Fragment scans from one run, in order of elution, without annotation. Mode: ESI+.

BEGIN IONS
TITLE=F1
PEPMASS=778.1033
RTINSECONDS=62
157.0856 999
644.0204 131
158.0860 105
157.0447 91
372.4406 70
646.0667 63
570.7200 62
330.9622 57
429.1703 57
715.9735 57
END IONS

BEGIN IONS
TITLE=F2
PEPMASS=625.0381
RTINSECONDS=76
622.0285 999
623.0312 180
540.0069 124
477.9904 60
558.0178 40
END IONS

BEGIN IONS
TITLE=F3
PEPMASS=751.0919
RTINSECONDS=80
129.0527 999
540.0049 125
602.0268 119
520.0248 106
457.9933 90
127.0713 84
582.0233 82
603.0347 78
130.1569 76
650.6799 74
END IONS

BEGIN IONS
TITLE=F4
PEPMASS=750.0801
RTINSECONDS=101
129.0512 999
477.9961 314
130.0576 256
198.0730 141
711.9275 128
677.9823 125
95.0879 118
645.0042 115
452.9213 108
701.0687 103
END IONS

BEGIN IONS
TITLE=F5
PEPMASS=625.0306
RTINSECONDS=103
622.0290 999
623.0325 176
540.0058 130
477.9915 57
558.0148 47
END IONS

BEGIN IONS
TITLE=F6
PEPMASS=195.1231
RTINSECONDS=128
135.0445 999
136.0452 190
116.0603 129
107.0501 120
124.0115 111
154.9620 108
125.1192 102
131.9713 93
192.9919 93
105.0473 68
END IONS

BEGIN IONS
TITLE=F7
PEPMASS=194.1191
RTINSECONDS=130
135.0448 999
107.0482 731
108.0503 136
188.9197 113
194.1201 75
131.0191 57
125.0051 56
127.0704 53
131.9526 52
119.9521 49
END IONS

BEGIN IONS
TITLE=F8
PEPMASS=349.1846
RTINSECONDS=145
349.1885 999
86.9905 141
206.9758 123
347.2375 116
127.9874 112
316.8236 112
132.0362 110
233.0688 107
240.9932 105
313.9566 96
END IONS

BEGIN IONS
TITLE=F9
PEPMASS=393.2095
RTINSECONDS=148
393.2108 999
149.0233 372
354.3265 148
271.9794 106
131.0096 84
152.9804 84
230.8849 79
353.0452 78
258.9701 77
76.9602 70
END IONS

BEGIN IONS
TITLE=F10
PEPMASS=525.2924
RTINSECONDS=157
525.2900 999
417.0722 150
109.0783 138
351.9443 125
197.0118 121
325.9344 116
345.0229 116
431.8551 113
327.9374 111
92.0155 109
END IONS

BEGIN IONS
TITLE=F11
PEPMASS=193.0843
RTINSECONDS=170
135.0437 999
107.0498 544
149.9391 130
105.0716 103
188.9284 102
92.8990 77
134.0713 68
186.9318 68
133.0626 66
93.0711 65
END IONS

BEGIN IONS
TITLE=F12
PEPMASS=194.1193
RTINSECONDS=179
135.0449 999
107.0488 423
108.0516 174
194.1163 121
136.0494 69
133.0585 68
105.0291 63
172.9530 59
143.9478 52
114.9598 51
END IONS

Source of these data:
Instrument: maXis
Method: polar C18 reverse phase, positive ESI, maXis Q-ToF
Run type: blank
Data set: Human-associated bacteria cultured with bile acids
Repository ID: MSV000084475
